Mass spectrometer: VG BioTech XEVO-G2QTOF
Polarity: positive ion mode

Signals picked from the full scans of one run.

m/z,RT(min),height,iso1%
182.959,9.70,1.3e2,-
169.089,9.71,2.0e2,-
163.034,9.71,1.8e2,-
130.051,9.72,2.7e2,-
224.168,9.72,1.7e2,-
90.505,9.74,7.4e2,-
184.985,9.74,7.4e2,-
110.020,9.74,3.0e2,-
94.045,9.74,2.9e2,-
163.038,9.74,1.9e2,-
281.243,9.75,2.0e2,-
147.929,9.75,1.3e2,-
109.520,9.75,1.2e2,-
335.196,9.75,1.3e2,-
241.215,9.75,1.2e2,-
186.980,9.75,3.9e2,-
116.071,9.76,1.3e2,-
142.124,9.77,2.2e2,-
94.044,9.77,2.1e2,-
295.224,9.77,1.2e2,-
130.049,9.77,2.4e2,-
156.989,9.77,1.9e2,-
188.958,9.78,1.6e2,-
195.992,9.78,1.6e2,-
281.248,9.78,2.2e2,-
190.961,9.78,1.5e2,-
102.033,9.78,1.3e2,-
255.233,9.79,3.3e2,-
169.087,9.79,2.7e2,-
186.980,9.80,3.5e2,-
223.989,9.80,1.9e2,-
148.061,9.81,2.0e2,-
176.091,9.81,2.0e2,-
140.994,9.81,2.0e2,-
141.984,9.81,2.1e2,-
151.035,9.81,2.1e2,-
141.979,9.81,1.6e2,-
149.930,9.82,1.6e2,-
158.963,9.82,1.7e2,-
283.266,9.83,2.2e2,-
497.327,9.83,1.7e2,-
190.957,9.83,1.6e2,-
85.076,9.83,1.3e2,-
224.162,9.83,2.1e2,-
496.339,9.83,4.1e2,-
113.017,9.83,3.5e2,-
281.243,9.83,2.1e2,-
121.067,9.84,1.3e2,-
176.088,9.85,1.7e2,-
335.208,9.85,1.3e2,-
149.934,9.85,1.3e2,-
91.502,9.85,1.8e2,-
223.987,9.85,1.7e2,-
381.071,9.85,1.3e2,-
284.914,9.85,1.2e2,-
156.986,9.86,2.1e2,-
281.251,9.86,1.4e2,-
224.165,9.86,1.4e2,-
112.519,9.86,3.0e2,-
295.225,9.86,1.8e2,-
522.352,9.87,3.0e2,-
255.230,9.87,3.0e2,-
279.227,9.87,2.7e2,-
111.521,9.87,4.4e2,-
255.235,9.87,2.5e2,-
188.963,9.87,1.3e2,-
297.244,9.88,1.5e2,-
131.532,9.88,1.6e2,-
335.197,9.89,1.4e2,-
158.958,9.89,2.1e2,-
277.216,9.89,1.8e2,-
149.930,9.89,1.3e2,-
190.960,9.89,1.3e2,-
121.065,9.89,1.2e2,-
91.504,9.92,2.8e2,-
142.123,9.92,1.5e2,-
156.992,9.92,1.5e2,-
283.262,9.92,1.7e2,-
160.095,9.93,1.7e2,-
158.964,9.93,1.2e2,-
279.229,9.94,1.4e2,-
381.088,9.94,1.3e2,-
421.266,9.95,2.3e2,-
131.535,9.95,1.8e2,-
223.995,9.95,1.5e2,-
110.021,9.95,1.2e2,-
484.340,9.95,3.6e2,-
381.079,9.95,1.3e2,-
297.247,9.96,2.1e2,-
422.279,9.96,1.2e2,-
456.306,9.96,1.4e2,-
151.032,9.96,1.3e2,-
163.039,9.97,1.7e2,-
176.093,9.97,1.7e2,-
421.272,9.97,3.4e2,-
169.087,9.97,2.3e2,-
156.990,9.98,1.7e2,-
151.037,9.98,1.4e2,-
255.232,9.98,2.0e2,-
148.060,9.98,1.5e2,-
143.958,9.98,1.2e2,-
188.959,9.99,1.9e2,-
147.934,9.99,1.5e2,-
484.347,9.99,1.4e2,-
141.984,9.99,2.0e2,-
381.079,9.99,1.5e2,-
255.229,9.99,1.4e2,-
169.083,9.99,2.1e2,-
131.532,10.00,1.6e2,-
190.955,10.00,1.5e2,-
149.019,10.01,1.5e2,-
224.161,10.01,1.6e2,-
195.993,10.01,1.4e2,-
94.045,10.01,2.3e2,-
691.215,10.01,1.3e2,-
659.211,10.01,1.2e2,-
283.265,10.02,1.8e2,-
171.148,10.02,1.4e2,-
223.987,10.02,3.0e2,-
637.268,10.02,2.6e2,-
279.159,10.02,2.2e2,-
255.233,10.02,2.2e2,-
131.534,10.02,2.1e2,-
421.275,10.02,1.6e2,-
317.116,10.02,1.6e2,-
141.981,10.03,2.6e2,-
675.223,10.03,2.3e2,37
299.260,10.03,1.2e2,-
141.984,10.04,2.5e2,-
255.226,10.04,1.3e2,-
131.532,10.05,2.3e2,-
658.218,10.05,1.8e2,-
169.089,10.05,1.6e2,-
90.506,10.05,6.5e2,-
94.547,10.05,1.4e2,-
449.103,10.05,1.4e2,-
160.097,10.05,2.3e2,-
381.077,10.06,1.6e2,-
114.016,10.06,1.3e2,-
151.034,10.06,1.7e2,-
186.981,10.07,3.5e2,-
91.501,10.07,2.7e2,-
163.039,10.07,2.2e2,-
281.243,10.07,1.2e2,-
113.016,10.09,3.4e2,-
110.020,10.09,2.5e2,-
317.121,10.09,1.8e2,-
151.038,10.09,1.8e2,-
188.958,10.09,1.6e2,-
130.054,10.09,1.3e2,-
130.048,10.10,1.6e2,-
165.983,10.10,1.3e2,-
224.165,10.10,2.7e2,-
267.267,10.10,1.6e2,-
169.084,10.10,1.6e2,-
608.289,10.10,1.2e2,-
140.996,10.11,2.4e2,-
255.234,10.11,1.8e2,-
158.960,10.11,1.2e2,-
112.519,10.11,3.1e2,-
284.908,10.11,1.7e2,-
156.988,10.11,1.4e2,-
90.508,10.12,4.0e2,-
148.061,10.12,1.8e2,-
171.146,10.12,1.3e2,-
195.993,10.13,1.7e2,-
130.051,10.13,1.4e2,-
381.076,10.13,1.7e2,-
131.533,10.14,2.4e2,-
279.233,10.14,2.0e2,-
111.522,10.14,4.9e2,-
639.281,10.14,2.2e2,-
141.981,10.14,1.9e2,-
240.159,10.14,1.2e2,-
90.505,10.15,5.1e2,-
283.261,10.15,3.9e2,-
224.169,10.15,1.9e2,-
182.964,10.15,1.8e2,-
149.931,10.15,1.4e2,-
142.120,10.15,1.4e2,-
112.519,10.16,2.6e2,-
147.931,10.17,1.8e2,-
182.960,10.17,1.3e2,-
281.248,10.17,1.2e2,-
130.050,10.18,2.5e2,-
190.957,10.18,1.9e2,-
297.246,10.18,1.4e2,-
160.096,10.18,1.9e2,-
130.047,10.18,1.7e2,-
149.025,10.18,1.6e2,-
195.990,10.18,1.4e2,-
188.956,10.18,1.2e2,-
186.981,10.18,3.4e2,-
223.992,10.19,2.4e2,-
156.992,10.19,1.6e2,-
255.234,10.19,1.5e2,-
140.995,10.20,2.3e2,-
281.242,10.21,1.4e2,-
160.099,10.21,2.6e2,-
223.987,10.21,2.5e2,-
